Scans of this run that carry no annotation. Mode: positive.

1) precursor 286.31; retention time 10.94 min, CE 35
+++, >50%: m/z 268.28
+, <15%: m/z 269.36	96.93	84.94	110.98	98.95	82.93

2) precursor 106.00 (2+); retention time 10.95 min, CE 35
+++, >50%: m/z 59.99	106.06
++, 15-50%: m/z 78.90
+, <15%: m/z 88.89	87.05	87.91

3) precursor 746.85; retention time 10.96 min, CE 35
+++, >50%: m/z 494.63	522.73
++, 15-50%: m/z 495.70	523.78
+, <15%: m/z 492.67	521.90	520.63	270.41

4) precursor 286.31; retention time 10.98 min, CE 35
+++, >50%: m/z 268.30
+, <15%: m/z 269.40	84.85	96.97	98.99	111.04	82.88	267.31

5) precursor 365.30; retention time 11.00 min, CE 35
+++, >50%: m/z 323.32	333.36	307.38	347.37
++, 15-50%: m/z 305.41	332.41	322.70	242.99	291.16	304.63	319.36	277.36	263.26
+, <15%: m/z 346.37	309.26	324.26	247.05	303.51	306.50	265.19	237.09	249.19

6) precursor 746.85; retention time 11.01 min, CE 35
+++, >50%: m/z 494.66
++, 15-50%: m/z 522.73	495.71	523.74
+, <15%: m/z 521.91	492.71	520.64	270.21

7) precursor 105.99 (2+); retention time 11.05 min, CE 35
+++, >50%: m/z 87.90	60.20	61.00
++, 15-50%: m/z 90.99

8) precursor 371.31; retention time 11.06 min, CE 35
+++, >50%: m/z 311.40	258.99	355.13
++, 15-50%: m/z 128.89	146.89	241.08	353.25	312.38	329.09
+, <15%: m/z 310.77	110.94	328.25	194.89	240.45	303.27	260.17	339.31	352.45	354.33	341.24	335.33	325.33

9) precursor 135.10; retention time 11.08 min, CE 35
+++, >50%: m/z 88.92	85.88	116.90
++, 15-50%: m/z 72.82	116.10
+, <15%: m/z 106.84	86.91

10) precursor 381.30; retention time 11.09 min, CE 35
+++, >50%: m/z 363.47	349.30
++, 15-50%: m/z 312.97	321.31	339.23	345.28	335.08	348.33	323.19	362.33	338.30
+, <15%: m/z 320.27	311.24	279.32	364.32	251.04	307.29	245.09	253.16	269.17	319.33	325.24

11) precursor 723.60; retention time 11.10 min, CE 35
+++, >50%: m/z 705.79
++, 15-50%: m/z 706.79	572.64
+, <15%: m/z 705.10	625.65	663.53	608.79	472.64	469.63	664.61	286.33	654.59	497.73	468.73	496.73	467.75	691.13	655.34	470.55	679.73	624.76	471.70

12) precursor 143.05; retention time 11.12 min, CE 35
+++, >50%: m/z 124.88	110.91
++, 15-50%: m/z 96.91	100.91
+, <15%: m/z 82.89	114.90	106.92	143.03	83.86	68.83	54.89	80.98	59.09	112.93	70.78	84.94	126.92

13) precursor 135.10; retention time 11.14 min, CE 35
+++, >50%: m/z 88.92	116.94	85.97	72.82
+, <15%: m/z 115.93	86.96	106.90	92.90

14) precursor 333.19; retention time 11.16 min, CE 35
+++, >50%: m/z 301.15	275.24	291.01
++, 15-50%: m/z 315.14	289.20	258.10	273.20	257.00	314.52	245.20	193.11	274.23	276.18	255.09
+, <15%: m/z 302.24	265.13	290.30	297.17	287.12	259.11	271.22	231.05

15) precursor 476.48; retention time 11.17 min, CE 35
+++, >50%: m/z 421.45
++, 15-50%: m/z 443.48	309.37	253.21
+, <15%: m/z 238.24	445.53	417.51	419.44	415.47	459.44	444.43	403.37	458.41	457.42	433.57	431.38	308.41	365.50	294.39	292.29	266.37	405.66

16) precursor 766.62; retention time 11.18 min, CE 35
+++, >50%: m/z 631.66
++, 15-50%: m/z 492.59
+, <15%: m/z 627.58

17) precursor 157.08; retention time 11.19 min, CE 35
+++, >50%: m/z 114.83
++, 15-50%: m/z 101.95	139.09
+, <15%: m/z 124.95	111.01	128.11	156.99	138.44	96.97	56.87	111.91	98.95

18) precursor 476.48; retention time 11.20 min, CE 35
+++, >50%: m/z 421.45
++, 15-50%: m/z 238.25	253.23	443.44	309.49
+, <15%: m/z 459.35	457.47	417.54	445.47	415.43	266.32	444.65	419.42	433.38	458.42	308.48	431.56	322.23	294.42	286.42	210.28	387.34

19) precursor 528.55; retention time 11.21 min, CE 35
+++, >50%: m/z 330.40
++, 15-50%: m/z 318.39	344.37	331.41	304.41
+, <15%: m/z 414.58	372.45	528.85	358.37	288.31	400.48	232.17	274.21	260.22	246.31	386.45	442.61	428.64	316.34	437.65	286.43	271.33

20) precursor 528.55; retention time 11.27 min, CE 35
+++, >50%: m/z 330.35
++, 15-50%: m/z 318.34	304.31	331.41	344.35
+, <15%: m/z 358.47	528.67	372.47	414.55	428.56	400.48	260.24	386.44	246.20	274.33	442.60	316.39	288.32	302.35	283.26	437.58	218.16

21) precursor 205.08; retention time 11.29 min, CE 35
+++, >50%: m/z 149.01	144.84
++, 15-50%: m/z 162.75
+, <15%: m/z 186.64	146.92	174.02	134.93	187.25	160.81	177.05	158.99	172.15	188.19

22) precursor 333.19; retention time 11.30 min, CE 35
+++, >50%: m/z 275.19	301.17	315.18	273.13
++, 15-50%: m/z 290.68	289.03	255.02	291.32	314.26	258.19	265.07	302.23
+, <15%: m/z 276.02	193.03	257.19	287.19	240.34	271.46	305.17	286.35	316.30	261.25

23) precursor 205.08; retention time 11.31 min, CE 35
+++, >50%: m/z 144.90	148.91
++, 15-50%: m/z 162.90
+, <15%: m/z 187.10	146.83	162.29	173.86	172.97	134.79	136.65	172.09	188.09	161.04	104.90	122.73	159.08

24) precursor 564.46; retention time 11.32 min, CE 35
+++, >50%: m/z 284.31
++, 15-50%: m/z 279.04
+, <15%: m/z 285.33	545.65	533.63	546.77	286.38	531.48	495.28	505.50	312.43	266.24	532.65

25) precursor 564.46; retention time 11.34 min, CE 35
+++, >50%: m/z 284.30
+, <15%: m/z 279.02	285.33	533.62	545.57	531.46	546.63	204.83	532.55	266.35	312.45	286.31	495.60

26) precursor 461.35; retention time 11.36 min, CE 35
+++, >50%: m/z 429.40
+, <15%: m/z 179.00

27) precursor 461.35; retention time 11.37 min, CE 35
+++, >50%: m/z 429.39
+, <15%: m/z 179.04

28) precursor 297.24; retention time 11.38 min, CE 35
+++, >50%: m/z 279.24
++, 15-50%: m/z 265.19	261.31	237.11	278.44
+, <15%: m/z 255.23	251.09	264.31	229.08	247.18	254.35	185.09	227.96	280.18	177.10	211.05	238.01	195.06	241.21	133.07	160.92	226.98

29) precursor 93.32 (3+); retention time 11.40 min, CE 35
+++, >50%: m/z 60.86

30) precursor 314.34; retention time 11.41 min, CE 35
+++, >50%: m/z 296.32	297.18
++, 15-50%: m/z 281.26	282.27	271.22	295.24	255.26	299.14	204.91
+, <15%: m/z 254.46	283.19	253.17	247.18	257.33	272.22	269.21	245.12	202.80	210.97	273.07	279.26	108.94

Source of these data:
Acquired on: Thermo LTQ XL
Run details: run type: pooled QC; material: Blood (plasma); chromatography: Reversed phase; Agilent Pursuit 5 C18 (150 x 2.1mm, 5um)
Data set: Development of Novel Pancreatic Cancer Diagnostic Biomarkers via Lipidomic Profiling - Untargeted metabolomics in mice plasma
Repository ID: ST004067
